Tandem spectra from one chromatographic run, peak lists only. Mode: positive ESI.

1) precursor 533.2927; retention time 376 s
{459.277|23.7, 441.233|45.1, 341.292|31.5, 341.250|25.4, 340.287|33.5, 339.297|85.7, 339.240|48.5, 310.872|21.7, 194.991|100.0, 176.989|85.7}

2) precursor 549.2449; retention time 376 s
{549.237|13.5, 476.216|14.9, 475.289|17.6, 475.190|100.0, 475.131|13.1, 457.187|20.3, 457.069|17.5, 401.201|25.1, 325.042|16.1, 192.946|15.2}

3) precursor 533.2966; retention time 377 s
{441.219|17.5, 340.289|21.0, 339.277|31.3, 308.167|15.3, 270.011|13.3, 195.000|100.0, 176.991|34.5, 149.134|27.5, 142.002|13.3, 120.939|16.0}

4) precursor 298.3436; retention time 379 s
{298.339|100.0, 218.051|6.2, 196.848|8.4, 187.227|13.5, 186.220|8.3, 168.079|5.7, 158.192|5.7, 145.088|8.6, 136.932|6.7, 109.106|9.2}

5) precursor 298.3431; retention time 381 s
{298.347|100.0, 283.159|5.2, 275.168|4.5, 259.086|4.8, 228.980|5.5, 187.215|4.1, 186.204|7.9, 158.186|30.6, 135.033|5.3, 97.991|7.3}

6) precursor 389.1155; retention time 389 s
{299.066|39.9, 283.038|15.9, 281.051|23.7, 266.996|14.4, 234.929|17.9, 225.047|100.0, 223.060|56.4, 209.029|18.3, 207.030|48.9, 135.962|16.3}

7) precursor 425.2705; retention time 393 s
{314.282|30.2, 313.273|100.0, 311.252|6.3, 203.025|7.0, 170.027|14.3, 169.022|93.4, 152.877|9.1, 125.092|7.8, 112.998|85.4, 109.096|7.1}

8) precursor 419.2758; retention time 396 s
{419.275|100.0, 333.161|8.0, 235.070|6.8, 222.899|7.9, 191.966|8.7, 171.063|6.6, 142.066|8.4, 135.113|8.4, 127.039|11.4, 120.038|6.6}

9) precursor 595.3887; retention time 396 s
{590.306|70.5, 559.141|55.7, 546.950|62.3, 507.145|53.3, 482.743|100.0, 479.207|57.4, 474.893|46.7, 249.124|69.7, 229.151|57.4, 212.111|55.7}

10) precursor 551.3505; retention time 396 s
{551.354|100.0, 495.020|7.1, 463.207|7.3, 408.219|5.7, 224.996|6.0, 186.113|6.2, 186.071|10.8, 156.080|6.1, 150.949|9.3, 99.081|7.3}

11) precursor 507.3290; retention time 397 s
{507.331|100.0, 421.223|9.3, 271.170|4.8, 243.135|5.4, 207.958|5.3, 204.146|6.5, 200.103|5.9, 168.959|4.5, 150.942|8.6, 120.097|5.3}

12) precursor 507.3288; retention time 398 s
{507.326|100.0, 469.003|7.7, 463.217|7.9, 381.187|7.5, 311.175|9.9, 270.050|10.5, 246.099|8.5, 243.115|7.5, 200.105|7.8, 145.003|8.3}

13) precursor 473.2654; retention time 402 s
{473.259|85.6, 379.275|20.5, 340.293|39.2, 339.287|100.0, 265.262|14.9, 209.021|20.2, 138.130|15.9, 134.982|20.7, 134.969|16.8, 95.090|15.9}

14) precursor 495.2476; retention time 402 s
{495.247|100.0, 464.233|31.3, 463.226|37.5, 461.932|11.3, 327.001|13.1, 276.921|10.8, 231.024|11.8, 230.997|11.0, 212.985|14.4, 156.959|47.7}

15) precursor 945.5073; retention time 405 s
{681.283|6.9, 640.818|5.9, 497.258|9.1, 497.185|6.6, 496.254|20.9, 495.247|100.0, 463.216|23.6, 463.150|6.3, 427.686|8.5, 231.939|8.1}

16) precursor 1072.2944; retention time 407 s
{1053.049|7.8, 936.453|11.1, 791.080|10.4, 625.035|11.0, 624.060|6.9, 623.028|37.1, 622.034|100.0, 619.021|7.7, 496.323|10.3, 299.261|7.4}

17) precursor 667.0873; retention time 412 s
{623.057|13.1, 623.005|12.6, 622.033|100.0, 621.991|23.3, 602.028|11.7, 495.272|10.0, 477.987|7.3, 428.001|9.4, 243.133|7.0, 212.870|8.5}

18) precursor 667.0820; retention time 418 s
{664.459|12.4, 636.333|8.5, 623.082|8.0, 623.028|11.8, 622.030|100.0, 621.163|7.9, 463.207|8.0, 332.014|7.8, 164.932|13.0, 155.018|10.4}

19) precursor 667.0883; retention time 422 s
{663.553|12.9, 623.000|24.6, 622.030|100.0, 621.968|47.9, 558.002|12.2, 540.022|27.0, 407.312|13.1, 393.949|13.1, 368.177|17.4, 231.146|13.1}

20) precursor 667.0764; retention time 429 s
{623.038|17.5, 622.997|13.8, 622.048|100.0, 621.997|94.9, 621.939|17.0, 563.062|15.6, 539.975|27.9, 415.938|14.6, 275.915|18.9, 195.102|14.8}

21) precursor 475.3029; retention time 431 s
{364.212|25.4, 363.190|68.1, 308.296|17.4, 308.073|19.4, 307.113|78.9, 252.063|14.9, 251.067|43.0, 251.041|100.0, 241.150|13.8, 134.984|15.6}

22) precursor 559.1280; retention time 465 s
{559.129|100.0, 358.072|14.7, 357.081|12.4, 332.173|10.9, 286.840|10.5, 283.048|10.8, 266.988|10.1, 225.036|11.8, 207.029|10.8, 151.027|15.2}

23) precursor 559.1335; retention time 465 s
{559.132|100.0, 557.360|4.9, 392.962|5.7, 373.090|5.7, 302.960|4.9, 301.030|5.9, 268.998|8.3, 227.032|9.5, 225.062|5.5, 224.064|5.6}

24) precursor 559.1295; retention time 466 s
{559.131|100.0, 548.176|12.4, 465.176|10.3, 307.270|14.0, 305.076|14.9, 288.010|14.6, 273.037|10.7, 249.021|14.9, 245.133|11.0, 216.919|11.0}

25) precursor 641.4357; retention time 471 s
{641.427|100.0, 498.303|16.7, 400.992|18.6, 383.229|21.6, 297.828|18.4, 287.212|16.7, 256.826|21.2, 224.877|15.8, 216.085|16.2, 207.078|20.3}

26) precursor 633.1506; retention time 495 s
{633.151|100.0, 493.438|8.6, 357.087|12.8, 356.076|17.3, 355.070|8.2, 275.029|6.2, 268.985|6.5, 225.068|7.5, 224.064|10.9, 109.101|8.7}

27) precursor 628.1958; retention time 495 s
{359.032|22.9, 356.071|49.3, 355.067|93.8, 299.055|64.6, 285.010|65.3, 281.051|33.4, 266.988|29.5, 225.039|61.5, 224.073|30.6, 223.062|100.0}

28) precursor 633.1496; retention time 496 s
{633.154|100.0, 613.045|5.1, 363.189|5.0, 357.076|8.3, 301.054|6.3, 300.064|5.6, 281.055|12.4, 268.988|7.6, 266.997|6.4, 245.140|5.8}

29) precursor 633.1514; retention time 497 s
{633.149|100.0, 495.253|7.9, 493.435|10.6, 463.176|7.2, 373.107|7.4, 358.061|14.9, 344.046|7.3, 325.009|8.8, 266.882|9.0, 191.072|8.0}

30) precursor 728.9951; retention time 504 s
{729.000|100.0, 727.447|9.4, 545.361|9.7, 506.667|8.8, 486.352|14.0, 479.319|9.2, 455.705|10.5, 421.839|17.1, 360.788|12.0, 284.807|14.3}

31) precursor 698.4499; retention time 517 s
{698.458|100.0, 655.538|13.5, 631.223|18.8, 511.382|14.1, 497.856|14.1, 477.103|20.0, 346.802|15.4, 205.139|14.7, 191.911|15.4, 190.904|21.0}

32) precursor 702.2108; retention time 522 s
{359.011|36.8, 357.069|38.9, 356.070|33.4, 355.063|100.0, 342.007|25.3, 300.060|29.9, 299.061|39.8, 285.006|55.7, 225.039|26.1, 223.059|51.2}

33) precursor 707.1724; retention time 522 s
{357.066|53.4, 356.077|57.8, 355.062|59.7, 343.009|100.0, 301.061|67.0, 299.067|52.4, 284.817|51.5, 284.033|54.9, 269.004|57.3, 226.043|52.4}

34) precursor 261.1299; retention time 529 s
{244.120|60.4, 201.876|91.2, 182.086|69.2, 164.114|84.6, 164.085|65.9, 163.084|100.0, 161.082|78.0, 133.075|62.6, 121.049|100.0, 120.022|94.5}

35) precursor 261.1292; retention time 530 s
{261.130|100.0, 213.166|10.5, 184.099|9.1, 107.071|6.3}

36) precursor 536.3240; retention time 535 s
{497.279|12.2, 487.322|11.5, 421.231|15.4, 366.169|16.6, 365.166|97.6, 310.100|21.1, 309.100|100.0, 282.280|53.0, 253.036|50.1, 147.114|23.4}

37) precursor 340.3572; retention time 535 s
{267.029|37.4, 242.234|66.4, 116.106|99.2, 109.103|100.0}

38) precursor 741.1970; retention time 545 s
{416.037|21.9, 415.042|24.6, 359.024|55.8, 355.073|21.7, 341.020|32.6, 300.061|33.9, 299.063|100.0, 281.052|54.1, 225.044|25.6, 167.056|28.1}

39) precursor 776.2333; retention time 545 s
{359.033|57.9, 357.063|28.0, 356.072|41.2, 355.070|100.0, 341.021|21.2, 300.059|20.4, 299.060|63.2, 281.048|42.6, 266.995|22.6, 223.060|52.9}

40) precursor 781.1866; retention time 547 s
{781.185|100.0, 446.109|8.7, 391.973|8.4, 357.074|10.5, 356.071|11.8, 355.069|15.5, 287.002|14.5, 273.941|7.8, 184.892|12.0, 123.055|7.9}

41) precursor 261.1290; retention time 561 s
{202.111|77.8, 200.168|100.0, 185.102|76.5}

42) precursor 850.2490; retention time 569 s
{429.089|14.2, 359.029|27.5, 357.068|19.5, 356.072|38.3, 355.072|100.0, 300.060|18.1, 299.061|24.6, 285.007|20.5, 281.051|15.7, 223.062|20.3}

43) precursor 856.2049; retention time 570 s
{856.216|100.0, 465.219|9.0, 375.083|8.8, 361.031|7.9, 359.071|7.9, 356.071|7.3, 355.065|10.7, 301.062|18.3, 299.069|9.1, 180.864|7.0}

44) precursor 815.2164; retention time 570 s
{359.024|26.0, 355.075|100.0, 301.060|31.2, 300.061|24.5, 299.060|77.7, 286.008|21.6, 285.004|24.1, 281.051|40.6, 239.090|29.9, 149.048|25.0}

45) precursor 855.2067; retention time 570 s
{855.212|100.0, 431.092|11.1, 359.035|12.1, 357.059|13.3, 356.062|20.4, 355.074|30.8, 300.065|9.8, 299.057|11.1, 285.002|8.8, 223.061|10.3}

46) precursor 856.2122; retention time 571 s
{360.040|97.9, 358.071|67.5, 357.066|100.0, 355.072|92.6, 311.086|61.2, 300.050|79.5, 241.096|59.7, 223.064|64.4, 179.081|65.9, 149.044|62.3}

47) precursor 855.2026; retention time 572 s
{855.212|100.0, 684.328|21.1, 385.050|22.5, 360.024|37.8, 355.058|29.9, 300.057|21.1, 299.057|55.8, 190.897|20.1, 160.912|20.1, 149.106|24.9}

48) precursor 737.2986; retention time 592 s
{633.922|15.7, 570.388|58.9, 570.347|25.9, 569.374|100.0, 458.260|16.5, 457.233|19.3, 262.997|18.4, 230.156|15.5, 173.994|15.8, 100.069|17.2}

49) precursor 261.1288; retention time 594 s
{261.131|100.0, 247.923|12.3, 217.080|10.5, 206.113|12.5, 189.007|11.9, 177.095|15.3, 174.862|13.3, 148.086|12.2, 137.005|11.3, 112.955|11.3}

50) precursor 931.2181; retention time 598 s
{931.226|100.0, 929.218|92.9, 576.937|10.4, 433.079|12.1, 431.085|21.6, 375.106|11.7, 356.072|10.9, 281.047|12.1, 190.895|10.6, 167.049|13.1}

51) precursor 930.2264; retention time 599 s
{930.232|100.0, 361.059|30.3, 359.011|39.1, 357.088|49.8, 357.055|27.9, 356.079|49.6, 355.095|63.5, 285.057|32.8, 285.032|26.4, 149.060|27.9}

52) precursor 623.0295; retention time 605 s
{558.005|35.7, 540.001|100.0, 477.981|36.5, 475.980|19.1, 455.979|26.5, 415.961|17.8, 413.963|16.4, 393.960|17.8, 331.950|25.0, 289.931|16.3}

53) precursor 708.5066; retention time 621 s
{663.458|26.1, 663.433|25.3, 608.410|35.6, 607.392|96.6, 553.324|23.4, 552.326|39.2, 551.331|100.0, 496.264|46.9, 495.248|52.7, 105.016|22.8}

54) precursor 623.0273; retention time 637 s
{623.023|100.0, 621.418|14.8, 619.229|16.1, 572.848|14.3, 558.033|17.7, 557.997|20.9, 539.999|55.4, 477.983|33.9, 388.091|14.1, 317.203|15.5}

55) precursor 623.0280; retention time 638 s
{558.009|100.0, 540.003|78.4, 506.199|22.4, 477.982|26.0, 475.991|41.8, 463.224|24.3, 314.738|23.1, 311.947|24.3, 272.942|24.6, 158.980|25.1}

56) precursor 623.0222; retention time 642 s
{623.014|100.0, 619.354|45.7, 558.017|51.4, 539.992|97.1, 478.034|51.8, 477.996|83.9, 449.283|44.8, 338.022|48.5, 331.962|71.6, 257.036|41.1}

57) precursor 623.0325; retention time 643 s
{623.038|98.5, 561.002|29.7, 558.020|51.0, 540.001|52.8, 455.982|30.3, 393.976|100.0, 352.937|28.8, 289.956|28.2, 244.919|30.3, 158.956|27.0}

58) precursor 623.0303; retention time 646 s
{623.032|100.0, 619.381|31.0, 539.999|57.6, 515.313|21.8, 499.384|25.2, 477.983|37.7, 457.979|21.2, 278.946|27.8, 127.008|22.0, 115.964|26.3}

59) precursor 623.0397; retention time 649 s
{623.036|89.8, 558.028|46.9, 541.024|23.5, 540.018|100.0, 539.967|23.7, 477.990|48.1, 475.989|30.3, 222.969|29.1, 176.058|23.0, 125.990|24.6}

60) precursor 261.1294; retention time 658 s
{261.133|100.0, 246.900|7.6, 238.880|5.8, 235.119|8.1, 220.180|9.1, 202.125|5.2, 194.038|12.0, 177.114|12.1, 170.077|13.5}

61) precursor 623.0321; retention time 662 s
{623.035|100.0, 621.428|32.9, 619.386|29.4, 539.997|61.0, 499.987|27.2, 477.996|79.3, 393.971|54.3, 350.952|28.1, 349.125|35.2, 121.954|28.7}

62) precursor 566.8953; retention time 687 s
{478.199|17.5, 361.183|16.1, 327.345|29.9, 311.314|38.7, 310.307|100.0, 299.329|36.5, 282.279|62.2, 281.303|18.2, 226.946|57.8, 160.988|22.0}

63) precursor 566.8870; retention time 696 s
{310.318|16.6, 304.976|13.3, 301.227|13.5, 300.307|12.8, 286.990|12.8, 226.952|100.0, 219.004|14.7, 205.043|14.9, 203.058|14.9, 158.962|32.1}

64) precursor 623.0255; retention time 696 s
{623.028|100.0, 620.365|46.2, 540.000|61.0, 475.996|53.8, 455.986|33.7, 404.976|34.1, 393.972|33.7, 237.964|35.5, 229.123|25.1, 226.953|48.4}

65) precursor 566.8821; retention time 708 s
{564.561|11.3, 486.993|11.9, 353.161|11.0, 345.199|12.1, 317.949|12.5, 234.968|17.0, 226.951|100.0, 226.917|12.1, 158.967|22.5, 156.938|11.0}

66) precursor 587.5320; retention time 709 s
{517.321|83.9, 488.090|66.9, 448.363|62.5, 379.228|97.3, 334.946|89.3, 259.043|100.0, 258.982|83.1, 244.981|90.2, 166.957|67.8, 158.964|79.5}

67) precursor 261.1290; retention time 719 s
{261.129|100.0, 255.852|5.7, 192.075|5.2, 190.876|8.2, 151.037|10.5}

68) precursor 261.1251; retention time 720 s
{244.874|85.4, 228.903|83.6, 219.171|93.6, 205.878|28.2, 184.033|100.0, 179.128|64.5, 120.078|85.4, 116.969|48.2}

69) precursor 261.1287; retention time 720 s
{259.113|60.5, 212.970|46.5, 192.882|72.1, 178.126|43.0, 177.052|76.7, 175.105|60.5, 146.056|81.4, 119.086|100.0, 115.960|93.0}

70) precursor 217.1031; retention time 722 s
{184.110|80.5, 183.092|68.5, 178.057|67.4, 163.127|100.0, 156.076|81.5, 130.071|32.6}

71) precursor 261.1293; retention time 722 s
{259.114|100.0, 214.883|40.0, 177.125|30.9, 135.965|65.4}

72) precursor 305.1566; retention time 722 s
{305.159|100.0, 276.057|14.5, 245.046|6.2, 229.051|6.6, 216.892|8.9, 176.066|10.6, 144.987|11.3}

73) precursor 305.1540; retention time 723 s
{303.355|84.6, 303.173|89.8, 285.080|100.0, 273.146|70.5, 239.134|57.7, 237.921|100.0, 193.118|92.3}

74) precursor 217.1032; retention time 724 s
{215.155|65.1, 189.111|100.0, 175.130|33.7, 174.132|69.9, 160.976|69.9, 159.092|95.2, 149.072|67.5}

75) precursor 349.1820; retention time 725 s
{349.186|100.0, 347.177|9.7, 212.983|9.0, 193.074|8.5, 184.006|14.7}

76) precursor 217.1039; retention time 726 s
{217.102|100.0, 188.079|10.0, 186.127|12.7, 186.094|13.2, 177.143|13.2, 173.111|22.0, 169.091|12.2, 152.074|16.1, 137.104|15.8, 137.078|20.1}

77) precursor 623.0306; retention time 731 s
{623.039|100.0, 558.011|15.1, 540.012|76.8, 477.989|31.3, 476.015|22.5, 455.992|23.4, 415.974|19.3, 331.953|15.1, 269.938|12.9, 196.865|12.3}

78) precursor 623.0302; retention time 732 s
{623.029|89.1, 558.019|21.4, 540.009|100.0, 477.989|37.2, 476.000|21.8, 455.986|15.7, 415.971|27.2, 413.991|16.4, 393.967|23.5, 289.945|17.9}

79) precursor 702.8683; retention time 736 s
{634.868|3.4, 520.846|4.4, 498.847|3.4, 430.887|7.1, 362.932|10.8, 362.910|12.3, 294.937|5.0, 226.952|100.0, 226.896|4.8, 158.954|15.5}

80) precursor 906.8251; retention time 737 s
{903.424|14.6, 566.866|16.0, 447.892|18.8, 430.900|17.4, 362.931|32.6, 362.894|12.5, 227.949|18.1, 226.946|100.0, 159.965|13.0, 158.962|30.9}

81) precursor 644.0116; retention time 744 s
{644.014|100.0, 581.899|17.9, 430.283|13.9, 426.878|16.1, 311.272|15.5, 280.881|19.3, 238.909|13.7, 158.969|16.8, 114.984|15.5, 110.072|17.2}

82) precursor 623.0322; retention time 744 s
{623.034|81.3, 558.022|25.8, 540.009|100.0, 477.990|41.8, 476.001|22.6, 455.983|17.3, 415.975|21.6, 413.979|12.1, 393.975|31.4, 353.958|11.4}

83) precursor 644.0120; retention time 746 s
{644.010|100.0, 622.020|24.7, 551.797|16.6, 532.700|22.1, 480.697|22.3, 398.927|17.4, 357.008|14.9, 296.178|18.0, 249.098|15.7, 234.939|18.1}

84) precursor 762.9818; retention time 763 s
{721.952|35.1, 721.934|32.2, 695.962|42.3, 677.971|100.0, 641.028|18.9, 622.052|19.6, 540.026|20.8, 539.999|24.8, 225.098|15.9, 204.892|15.5}

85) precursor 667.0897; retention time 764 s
{624.027|2.2, 623.039|13.3, 622.027|100.0, 558.005|2.1, 541.001|2.2, 540.003|10.0, 477.992|4.1}

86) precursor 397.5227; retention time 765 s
{330.950|19.1, 295.982|17.2, 294.944|17.4, 294.310|20.0, 270.944|17.4, 254.934|27.5, 151.980|17.0, 145.014|17.0, 133.969|100.0, 115.960|61.6}

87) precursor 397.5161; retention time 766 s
{373.970|28.2, 345.985|18.6, 326.979|31.4, 308.951|18.4, 251.006|18.2, 157.967|20.1, 133.967|100.0, 115.959|74.2, 113.962|47.2, 99.997|25.8}

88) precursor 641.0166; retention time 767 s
{602.028|87.8, 508.136|100.0, 472.786|71.0, 455.991|87.8, 426.378|78.6, 331.833|78.6, 311.007|69.5, 214.924|67.2, 156.998|74.8, 117.992|84.0}

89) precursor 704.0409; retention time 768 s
{645.015|18.7, 644.008|100.0, 524.735|12.0, 498.299|11.8, 488.720|14.8, 392.814|14.1, 380.766|14.1, 352.406|15.8, 232.949|14.6, 191.012|11.5}

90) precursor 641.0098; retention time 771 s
{622.043|100.0, 602.984|73.4, 602.048|84.4, 602.011|78.9, 546.747|70.7, 543.132|94.5, 540.677|72.5, 476.906|79.8, 425.815|67.0, 191.046|65.1}

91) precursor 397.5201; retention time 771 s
{336.949|11.9, 326.999|13.2, 316.990|25.3, 315.984|12.6, 298.927|17.0, 252.820|14.2, 133.970|100.0, 131.979|23.0, 115.961|25.4, 113.970|24.8}

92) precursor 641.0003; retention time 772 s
{603.043|41.7, 602.007|100.0, 601.561|41.7, 520.708|40.6, 453.989|42.8, 449.848|48.6, 432.826|48.6, 310.892|51.4, 280.953|48.6, 237.881|38.9}

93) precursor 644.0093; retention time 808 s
{644.016|100.0, 602.034|12.8, 601.977|12.6, 541.999|10.4, 535.119|10.6, 529.981|10.6, 517.984|22.3, 447.065|10.6, 418.777|10.3, 383.967|8.5}

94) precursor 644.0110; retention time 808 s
{644.010|100.0, 619.979|11.8, 602.029|22.8, 582.003|12.0, 538.008|16.2, 436.047|10.9, 393.951|14.8, 331.946|12.7, 175.958|11.3, 172.028|18.9}

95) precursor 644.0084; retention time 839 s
{604.042|51.1, 603.034|39.3, 602.016|100.0, 517.996|62.5, 500.700|39.3, 432.888|39.3, 371.980|39.7, 359.392|42.0, 354.019|37.9, 102.035|57.0}

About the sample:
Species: Vibrio mediterranei and Vibrio coralliilyticus
MS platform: maXis
Sample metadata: setting: 20 °C; method: C18 reversed phase, ESI positive, maXis Q-TOF; treatment: coculture; material: bacterial culture
Title: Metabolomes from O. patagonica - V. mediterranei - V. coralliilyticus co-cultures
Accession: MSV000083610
